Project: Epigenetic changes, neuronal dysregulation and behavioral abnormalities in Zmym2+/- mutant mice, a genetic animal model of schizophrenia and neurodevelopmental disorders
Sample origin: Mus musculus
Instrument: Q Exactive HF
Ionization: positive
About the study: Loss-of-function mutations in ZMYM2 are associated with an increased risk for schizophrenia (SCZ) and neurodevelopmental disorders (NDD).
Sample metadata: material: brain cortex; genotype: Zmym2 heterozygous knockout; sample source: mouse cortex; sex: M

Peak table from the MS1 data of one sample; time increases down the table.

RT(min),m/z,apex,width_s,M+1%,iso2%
7.81,298.811,2.8e5,7,-,-
7.81,124.087,1.4e6,2,-,-
7.81,198.186,1.1e6,1,-,-
7.81,183.960,7.7e5,4,-,-
7.81,382.773,2.7e5,6,-,-
7.81,174.896,3.3e6,3,-,-
7.81,106.050,2.4e6,4,4,-
7.81,265.923,8.8e5,4,-,-
7.81,176.894,5.5e5,8,-,-
7.81,358.835,3.3e5,7,-,-
7.82,122.923,3.6e5,2,-,-
7.83,87.044,1.9e6,2,-,-
7.84,102.128,1.6e6,5,-,-
7.84,124.087,1.4e6,1,-,-
7.84,560.311,3.1e6,4,27,5
7.84,644.273,3.1e5,4,41,21
7.84,198.186,1.3e6,2,-,-
7.84,320.075,1.2e6,1,-,-
7.85,124.087,1.6e6,1,-,-
7.85,196.170,6.8e5,1,-,-
7.86,102.128,1.6e6,8,-,-
7.86,124.087,1.8e6,1,-,-
7.86,100.076,1.8e6,1,-,-
7.86,164.128,1.7e6,1,-,-
7.86,320.075,1.7e6,2,12,7
7.86,198.186,1.3e6,2,-,-
7.86,282.120,1.1e6,4,11,-
7.87,196.170,7.4e5,1,-,-
7.87,144.982,2.7e5,8,-,-
7.88,101.071,4.4e5,11,-,-
7.88,150.113,3.9e5,2,-,-
7.89,118.087,8.1e5,2,-,-
7.89,181.962,7.6e5,2,-,-
7.90,84.044,6.5e5,5,-,-
7.90,130.050,1.3e6,3,-,-
7.90,106.050,9.2e5,3,-,-
7.90,150.113,6.3e5,4,6,-
7.90,188.069,3.4e5,4,-,-
7.90,255.098,3.2e5,5,-,-
7.90,315.059,3.0e5,4,-,-
7.91,118.087,1.2e6,2,5,-
7.91,277.103,1.0e6,5,10,-
7.92,90.055,3.3e6,1,-,-
7.92,100.076,1.9e6,5,-,-
7.92,124.087,1.8e6,5,-,-
7.92,247.167,6.9e5,10,-,-
7.92,165.132,5.1e5,2,-,-
7.93,174.896,1.1e6,3,-,-
7.93,114.067,1.0e6,5,-,-
7.93,123.056,3.7e5,20,-,-
7.94,118.087,9.3e5,3,-,-
7.95,165.967,2.6e6,4,3,14
7.95,618.257,1.4e6,5,32,-
7.95,106.050,5.4e5,2,-,-
7.95,661.299,3.5e5,3,33,13
7.95,100.076,2.0e6,2,-,-
7.95,246.170,8.3e5,5,-,-
7.95,101.071,4.9e5,7,-,-
7.95,518.322,4.9e5,5,-,-
7.95,158.027,3.8e5,10,-,-
7.95,735.573,2.6e5,16,-,-
7.96,196.170,9.1e5,5,-,-
7.96,216.086,3.9e5,37,-,-
7.96,149.993,2.7e5,4,-,-
7.96,122.925,2.1e6,1,-,-
7.96,87.044,1.8e6,1,-,-
7.96,124.087,1.7e6,1,-,-
7.96,84.044,5.1e5,1,-,-
7.96,120.066,3.7e5,11,7,-
7.97,384.003,6.5e5,5,11,-
7.97,106.050,4.7e5,2,-,-
7.97,134.045,2.4e6,2,-,-
7.98,346.047,3.2e6,4,12,-
7.98,494.325,5.5e5,4,23,-
7.98,532.281,5.8e5,4,-,-
7.98,235.119,4.5e5,4,13,-
7.98,421.959,3.3e5,5,-,-
7.99,124.087,1.7e6,1,-,-
7.99,198.186,1.7e6,1,-,-
7.99,84.044,5.1e5,1,-,-
7.99,87.044,2.7e6,3,-,-
7.99,100.076,2.0e6,2,-,-
7.99,196.170,9.2e5,6,-,-
7.99,772.525,5.9e5,11,42,-
7.99,330.073,5.1e5,5,11,5
7.99,273.075,4.8e5,4,16,9
7.99,761.588,4.3e5,15,24,6
7.99,799.544,3.0e5,11,-,-
7.99,348.044,2.9e5,4,18,-
7.99,102.128,1.3e6,3,-,-
7.99,114.067,1.1e6,2,-,-
7.99,88.039,6.8e5,1,-,-
8.00,147.121,3.0e6,2,3,-
8.00,84.044,4.5e5,4,-,-
8.00,209.957,4.3e5,3,-,-
8.01,84.911,1.0e6,1,-,-
8.01,132.066,6.8e5,2,-,-
8.01,101.071,4.4e5,3,-,-
8.01,198.186,1.6e6,3,-,-
8.01,130.050,8.8e5,3,-,-
8.02,194.118,2.5e5,10,-,-
8.02,86.909,4.7e5,7,-,-
8.03,133.061,8.4e5,1,-,-
8.03,116.035,7.3e5,3,-,-
8.03,209.957,4.9e5,1,-,-
8.03,118.061,3.3e5,4,-,-
8.03,88.039,1.1e6,2,-,-
8.03,84.911,1.1e6,4,-,-
8.03,348.070,7.9e5,8,-,-
8.03,118.087,4.8e5,2,-,-
8.03,247.167,9.6e5,7,-,-
8.04,132.066,1.0e6,3,-,-
8.04,152.022,3.9e5,6,-,-
8.04,120.102,2.5e6,1,-,-
8.05,104.071,2.9e6,2,-,-
8.05,90.091,2.2e6,2,-,-
8.05,88.039,1.2e6,1,-,-
8.06,133.061,1.8e6,2,-,-
8.06,171.017,3.8e5,2,-,-
8.06,116.035,8.3e5,4,5,-
8.06,130.050,7.8e5,1,-,-
8.06,194.033,5.6e5,2,-,-
8.06,76.039,1.8e6,2,-,-
8.06,88.039,1.1e6,3,-,-
8.06,135.048,4.0e5,10,19,-
8.07,198.186,1.5e6,1,-,-
8.07,208.973,5.9e5,3,6,13
8.07,101.071,4.0e5,1,-,-
8.07,247.167,1.1e6,2,-,-
8.07,152.022,6.5e5,3,-,-
8.08,102.091,8.1e5,3,-,-
8.08,171.017,5.3e5,3,5,7
8.09,76.039,1.9e6,2,2,-
8.09,100.076,1.9e6,4,-,-
8.09,198.186,1.5e6,1,-,-
8.09,130.050,7.9e5,2,-,-
8.09,121.106,5.2e5,4,-,-
8.09,384.395,2.5e5,4,28,-
8.10,196.170,8.6e5,1,-,-
8.10,138.055,5.6e5,4,-,-
8.10,104.107,3.2e5,7,-,-
8.10,185.033,4.8e5,1,-,-
8.10,100.076,2.0e6,1,-,-
8.10,124.087,1.7e6,2,-,-
8.10,247.167,1.3e6,2,-,-
8.11,152.022,5.7e5,2,-,-
8.11,209.957,3.6e5,2,-,-
8.11,130.050,1.3e6,1,-,-
8.11,147.077,1.2e6,1,-,-
8.11,158.027,3.8e5,4,-,-
8.13,100.076,2.1e6,3,-,-
8.13,196.170,9.7e5,1,-,-
8.13,123.056,3.6e5,24,-,-
8.13,114.067,1.3e6,2,-,-
8.13,222.988,1.2e6,1,-,-
8.13,186.036,6.0e5,1,-,-
8.13,101.071,5.3e5,4,-,-
8.13,169.059,4.9e5,1,-,-
8.14,110.027,6.5e5,1,-,-
8.14,152.022,5.1e5,2,-,-
8.14,207.014,8.0e5,1,-,-
8.14,168.006,7.9e5,1,-,-
8.14,76.076,6.0e5,2,-,-
8.14,146.118,4.6e5,9,-,-
8.15,90.055,1.4e6,2,-,-
8.15,247.167,1.5e6,3,-,-
8.15,110.027,8.5e5,3,-,-
8.16,87.044,9.7e5,1,-,-
8.16,86.060,9.7e5,8,-,-
8.17,90.055,1.6e6,4,4,-
8.17,230.981,2.6e5,5,-,-
8.17,101.071,1.8e6,2,-,-
8.17,198.185,1.7e6,3,-,-
8.18,100.076,2.2e6,2,-,-
8.18,196.170,1.1e6,6,-,-
8.18,156.077,8.9e5,4,11,-
8.18,152.032,6.9e5,5,-,-
8.19,224.986,5.3e5,8,-,-
8.19,102.055,4.5e5,7,-,-
8.19,184.074,2.6e5,10,-,-
8.19,101.071,2.3e6,4,7,-
8.19,168.006,2.2e6,3,7,8
8.19,148.074,1.5e6,5,7,-
8.19,207.014,1.5e6,4,6,-
8.19,186.030,1.0e6,5,-,-
8.19,87.044,9.5e5,8,-,-
8.19,151.048,9.5e5,5,-,-
8.19,171.077,3.4e5,4,-,-
8.19,223.992,2.7e5,5,-,-
8.19,407.013,2.5e5,7,-,-
8.20,85.048,4.3e5,4,-,-
8.20,141.001,2.7e5,39,-,-
8.21,170.093,2.8e5,5,-,-
8.22,76.076,9.8e5,4,-,-
8.22,232.154,3.1e5,5,-,-
8.23,100.076,2.1e6,3,-,-
8.23,168.006,1.7e6,4,-,-
8.23,161.092,5.3e5,4,-,-
8.23,130.053,2.7e5,4,-,-
8.23,145.170,3.3e5,14,-,-
8.24,199.048,5.5e5,4,-,-
8.24,124.087,1.7e6,8,-,-
8.24,231.124,3.1e5,31,13,-
8.25,198.186,1.7e6,3,-,-
8.25,196.170,1.0e6,2,-,-
8.25,86.060,8.4e5,1,-,-
8.25,70.065,6.6e5,1,-,-
8.25,144.982,3.0e5,23,-,-
8.26,114.067,1.7e6,2,-,-
8.26,100.076,2.1e6,5,-,-
8.27,88.039,4.1e5,12,-,-
8.27,185.028,2.7e5,2,-,-
8.27,198.186,1.8e6,2,-,-
8.27,86.060,7.7e5,3,-,-
8.28,186.036,2.0e6,3,-,-
8.28,102.128,9.0e5,3,-,-
8.29,76.076,1.4e6,3,-,-
8.29,229.059,7.2e5,4,-,-
8.29,124.087,2.6e6,3,-,-
8.29,70.065,1.6e6,3,-,-
8.30,191.103,3.3e5,4,10,-
8.30,114.067,2.0e6,3,-,-
8.30,76.076,1.3e6,2,4,-
8.31,169.059,1.3e6,3,-,-
8.31,118.087,6.7e5,23,-,-
8.31,87.044,6.2e5,3,-,-
8.31,116.069,3.6e5,2,-,-
8.31,196.170,1.0e6,4,-,-
8.31,116.073,4.1e5,3,-,-
8.31,107.053,2.6e5,4,-,-
8.32,114.067,1.5e6,1,-,-
8.33,102.128,7.3e5,4,-,-
8.33,132.102,6.9e5,2,-,-
8.33,255.085,4.2e5,4,11,-
8.34,242.150,3.0e5,4,-,-
8.34,114.067,1.4e6,2,-,-
8.34,203.139,6.7e5,4,12,-
8.35,100.076,2.1e6,2,-,-
8.36,130.050,3.3e6,6,-,-
8.36,196.170,9.4e5,1,-,-
8.36,102.128,7.7e5,2,-,-
8.36,213.064,2.5e5,4,-,-
8.37,247.156,3.5e5,4,-,-
8.38,187.108,6.3e5,4,9,-
8.38,100.076,2.1e6,1,-,-
8.38,230.096,6.3e5,4,-,-
8.38,268.052,3.3e6,3,9,5
8.38,125.071,2.5e5,35,-,-
8.39,185.033,3.1e6,1,-,-
8.39,86.060,5.9e5,4,-,-
8.40,132.077,3.0e6,1,-,-
8.40,247.159,1.5e6,7,-,-
8.41,249.167,6.4e5,7,8,-
8.41,165.114,5.4e5,10,14,-
8.42,198.186,1.9e6,12,-,-
8.42,196.170,1.0e6,6,-,-
8.42,206.140,1.0e6,4,12,-
8.42,316.321,2.6e5,37,-,-
8.42,137.071,2.1e6,1,-,-
8.42,134.045,1.9e6,1,-,-
8.43,100.076,2.2e6,2,-,-
8.43,133.074,1.4e6,1,-,-
8.44,125.987,2.8e5,14,-,-
8.44,137.071,2.9e6,2,-,-
8.45,172.031,1.8e6,5,-,-
8.45,152.022,1.3e6,5,-,-
8.45,285.128,2.8e6,5,10,-
8.45,416.198,1.1e6,4,-,-
8.45,87.079,2.9e5,1,-,-
8.45,694.310,5.1e5,4,-,-
8.45,171.030,2.8e5,5,-,-
8.46,136.048,1.8e6,9,-,-
8.46,563.241,5.1e5,4,-,-
8.46,432.172,2.2e6,3,-,-
8.46,301.102,1.4e6,4,-,-
8.47,131.648,4.0e5,4,-,-
8.48,72.056,5.1e5,5,-,-
8.48,87.079,4.3e5,5,-,-
8.48,132.508,3.8e5,7,-,-
8.48,100.112,2.5e5,24,-,-
8.48,264.144,1.3e6,4,-,-
8.48,547.268,5.1e5,3,-,-
8.49,525.286,3.0e6,4,22,-
8.49,394.216,6.3e5,3,-,-
8.50,159.077,4.2e5,5,-,-
8.51,104.410,3.3e5,6,-,-
8.51,176.103,1.1e6,5,-,-
8.51,103.807,5.5e5,6,-,-
8.51,104.409,5.3e5,6,-,-
8.51,103.806,3.2e5,6,-,-
8.52,207.207,2.5e6,4,13,-
8.52,133.083,1.1e6,3,-,-
8.52,106.114,1.7e6,6,-,-
8.52,234.002,3.8e5,7,-,-
8.52,694.310,3.5e5,3,-,-
8.52,106.107,3.2e5,5,-,-
8.52,547.268,2.9e5,3,-,-
8.53,270.202,3.2e5,4,-,-
8.55,563.241,3.6e5,3,-,-
8.55,141.001,3.6e5,9,-,-
8.56,218.139,9.3e5,6,-,-
8.57,247.159,2.8e5,4,-,-
8.58,216.063,2.6e6,1,-,-
8.58,100.076,2.2e6,8,9,-
8.58,74.097,1.9e6,2,10,-
8.58,175.108,7.2e5,5,-,-
8.59,90.091,3.1e5,30,-,-
8.60,161.137,2.2e6,1,6,-
8.61,100.076,2.2e6,2,-,-
8.61,198.053,4.9e5,4,-,-
8.61,254.019,3.7e5,4,-,-
8.61,148.061,1.6e6,1,-,-
8.62,161.137,2.0e6,2,-,-
8.62,276.119,6.1e5,5,-,-
8.62,101.071,3.5e5,13,-,-
8.63,116.071,5.5e5,17,-,-
8.63,158.027,5.3e5,18,-,-
8.63,87.044,3.2e5,18,-,-
8.63,139.988,3.5e5,5,-,-
8.63,238.045,2.9e5,3,-,-
8.63,316.321,2.5e5,28,-,-
8.63,100.076,2.2e6,2,-,-
8.63,148.061,1.7e6,2,-,-
8.64,198.186,1.9e6,4,-,-
8.64,74.097,2.5e6,4,-,-
8.66,184.986,1.7e6,8,-,-
8.66,173.092,3.1e5,4,-,-
8.66,114.067,2.8e6,5,-,-
8.66,74.097,2.8e6,3,-,-
8.68,118.087,9.2e5,7,-,-
8.68,100.076,2.2e6,3,-,-
8.68,143.959,5.4e5,17,-,-
8.69,133.074,7.8e5,2,-,-
8.70,100.076,2.2e6,3,-,-
8.70,160.133,1.5e6,2,-,-
8.70,130.050,8.9e5,10,-,-
8.70,118.087,8.6e5,2,-,-
8.70,140.996,4.2e5,8,-,-
8.70,184.986,2.2e6,3,6,40
8.70,139.988,4.3e5,13,-,-
8.70,125.071,3.0e5,41,-,-
8.72,74.097,2.6e6,3,-,-
8.72,134.045,9.0e5,1,-,-
8.72,243.170,3.5e5,4,15,-
8.73,129.066,3.9e5,1,-,-
8.74,134.045,9.2e5,1,-,-
8.74,118.087,8.5e5,3,-,-
8.74,100.076,2.2e6,2,-,-
8.74,261.144,1.1e6,5,-,-
8.74,153.033,5.3e5,1,-,-
8.74,163.123,2.8e5,5,12,-
8.75,74.097,2.6e6,3,-,-
8.75,129.066,3.2e6,1,-,-
8.75,128.020,8.9e5,1,-,-
8.75,134.045,8.9e5,6,-,-
8.75,154.059,5.6e5,1,-,-
8.76,110.009,3.3e6,2,-,-
8.76,184.986,2.0e6,1,-,-
8.76,198.185,1.8e6,8,-,-
8.76,196.170,1.1e6,6,-,-
8.76,112.006,4.5e5,2,-,-
8.77,245.161,2.1e6,3,10,-
8.77,153.033,1.7e6,2,-,-
8.77,128.020,1.5e6,1,-,-
8.77,82.537,4.4e5,2,-,-
8.77,94.045,4.0e5,2,-,-
8.79,83.060,3.8e5,2,-,-
8.79,128.020,2.2e6,1,-,-
8.79,104.071,8.1e5,4,-,-
8.80,118.087,8.4e5,2,-,-
8.80,166.053,2.9e5,6,-,-
8.81,124.087,2.1e6,2,-,-
8.81,82.537,8.4e5,2,-,-
8.81,94.045,6.7e5,4,-,-
8.81,83.060,4.2e5,3,5,-
8.81,267.013,3.0e5,6,-,-
8.81,266.016,2.6e5,6,13,-
8.82,100.076,2.1e6,4,-,-
8.82,147.077,9.5e5,12,-,-
8.82,128.020,2.6e6,3,-,-
8.82,205.127,4.5e5,1,-,-
8.82,223.989,4.3e5,7,-,-
8.82,130.017,4.2e5,7,6,10
8.83,146.118,5.0e5,1,-,-
8.83,123.041,4.1e5,9,-,-
8.83,242.000,3.8e5,7,28,34
8.83,82.537,8.7e5,2,-,-
8.84,192.062,4.7e5,6,-,-
8.84,124.087,2.1e6,2,-,-
8.84,265.016,1.0e6,7,-,-
8.84,100.076,2.2e6,2,-,-
8.84,169.046,7.7e5,8,14,-
8.85,134.045,6.7e5,4,-,-
8.85,198.186,1.9e6,2,-,-
8.85,184.986,1.3e6,2,-,-
8.85,111.012,2.7e5,7,-,-
8.86,288.290,6.5e5,131,-,-
8.87,148.061,1.2e6,4,-,-
8.87,118.087,9.0e5,2,-,-
8.87,74.097,2.5e6,4,-,-
